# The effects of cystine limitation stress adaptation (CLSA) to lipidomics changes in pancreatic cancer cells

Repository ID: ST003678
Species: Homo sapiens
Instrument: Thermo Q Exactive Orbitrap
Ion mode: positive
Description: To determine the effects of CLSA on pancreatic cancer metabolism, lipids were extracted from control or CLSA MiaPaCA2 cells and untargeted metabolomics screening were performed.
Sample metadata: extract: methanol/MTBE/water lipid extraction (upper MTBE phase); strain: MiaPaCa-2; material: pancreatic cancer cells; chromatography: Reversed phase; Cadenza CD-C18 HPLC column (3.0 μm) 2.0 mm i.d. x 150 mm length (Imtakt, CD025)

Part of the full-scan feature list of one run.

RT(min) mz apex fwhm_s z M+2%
28.99 772.6966 1.1e7 9 1 -
28.99 726.7119 6.5e6 9 1 -
28.99 940.8685 6.1e6 12 1 -
29.03 958.8793 4.2e7 12 1 -
29.03 984.8943 1.7e7 12 1 -
29.03 1042.9733 1.0e7 13 1 -
29.03 876.8382 8.2e6 13 1 -
29.03 1307.2342 6.2e6 10 - -
29.03 1010.9090 6.0e6 15 1 -
29.08 932.8636 9.0e7 10 1 25
29.08 810.7908 7.9e7 10 1 17
29.08 894.8844 4.1e7 10 1 17
29.08 1016.9576 2.7e7 10 1 -
29.08 880.8680 2.1e7 10 1 -
29.08 852.8373 1.3e7 8 1 -
29.08 974.9086 1.3e7 10 1 -
29.08 1002.9413 1.1e7 15 1 -
29.08 866.8539 1.1e7 8 - -
29.08 682.6496 8.1e6 10 1 -
29.08 914.8533 7.8e6 14 1 -
29.08 989.9266 5.9e6 25 - -
29.12 866.8167 9.6e6 17 1 17
29.16 906.8481 1.3e8 10 1 21
29.16 990.9418 5.5e7 10 1 25
29.16 976.9246 2.4e7 12 1 24
29.16 948.8932 2.2e7 10 1 -
29.16 850.8220 1.5e7 12 1 -
29.16 972.8934 1.0e7 10 1 -
29.16 963.9138 9.7e6 12 - -
29.20 890.8534 2.6e7 12 1 -
29.20 946.8778 1.9e7 10 1 -
29.20 974.9475 1.2e7 10 1 -
29.20 144.1747 7.7e6 20 - -
29.20 960.9318 6.6e6 8 1 -
29.20 916.8693 6.6e6 10 1 -
29.24 880.8325 5.6e7 10 1 20
29.24 964.9259 2.9e7 10 1 26
29.24 922.8759 1.1e7 10 1 -
29.24 920.8628 7.5e6 12 1 -
29.28 864.8378 7.5e7 10 1 20
29.28 986.9106 5.9e7 12 1 26
29.28 774.7122 3.8e7 10 1 17
29.28 948.9319 3.3e7 12 1 -
29.28 696.6653 2.4e7 10 1 12
29.28 934.9162 1.9e7 10 1 -
29.28 1012.9253 1.8e7 12 1 27
29.28 1071.0048 1.8e7 12 1 35
29.28 1375.2968 1.3e7 10 1 64
29.28 748.6965 1.2e7 12 1 -
29.28 906.8854 1.2e7 7 1 -
29.28 722.6809 1.1e7 12 1 -
29.28 1056.9884 9.6e6 14 1 -
29.28 780.7592 8.5e6 10 1 -
29.28 1028.9570 7.5e6 12 1 -
29.28 370.3548 6.2e6 16 - -
29.32 960.8949 8.5e7 12 1 26
29.32 1044.9888 3.4e7 12 1 30
29.32 1030.9727 1.7e7 12 - -
29.32 144.1747 7.5e6 9 - -
29.36 1002.9402 1.5e7 12 1 -
29.39 838.8222 4.7e7 12 1 19
29.39 922.9161 2.7e7 12 1 25
29.39 369.3515 1.9e7 19 - -
29.39 1323.2657 1.6e7 14 - -
29.39 908.9002 1.5e7 12 1 20
29.39 1000.9251 1.2e7 12 1 -
29.39 1004.9550 1.1e7 14 1 26
29.39 894.8854 6.6e6 12 1 -
29.39 670.6499 6.0e6 9 - -
29.43 934.8794 5.7e7 12 1 21
29.43 1018.9729 2.6e7 12 1 25
29.43 880.8689 8.8e6 12 1 -
29.43 878.8536 7.6e6 9 1 -
29.47 974.9102 3.0e7 10 1 -
29.47 944.9005 9.0e6 12 1 -
29.52 918.8851 1.5e7 10 1 -
29.52 1002.9788 1.1e7 10 1 -
29.52 144.1747 1.0e7 14 - -
29.52 1040.9556 6.3e6 12 1 -
29.56 1014.9416 5.6e7 10 1 29
29.56 1099.0360 2.4e7 10 1 35
29.56 948.8938 1.4e7 10 1 31
29.56 1085.0206 1.2e7 12 1 -
29.60 988.9263 1.1e8 11 1 26
29.60 1073.0203 5.0e7 11 1 32
29.60 1059.0044 2.4e7 16 1 -
29.60 892.8690 1.8e7 9 1 -
29.60 976.9634 1.3e7 9 1 -
29.60 908.8633 1.2e7 12 1 19
29.60 992.9571 6.7e6 12 1 26
29.64 750.7123 2.1e7 9 1 14
29.64 1031.9760 1.1e7 11 - -
29.64 369.3514 1.0e7 12 1 -
29.64 802.7436 6.5e6 12 1 24
29.67 776.7278 1.9e7 12 1 21
29.67 724.6967 1.3e7 9 1 20
29.71 962.9105 9.3e7 9 1 24
29.71 1047.0044 5.9e7 9 1 29
29.71 1032.9877 2.6e7 9 1 32
29.71 1004.9550 1.6e7 11 1 -
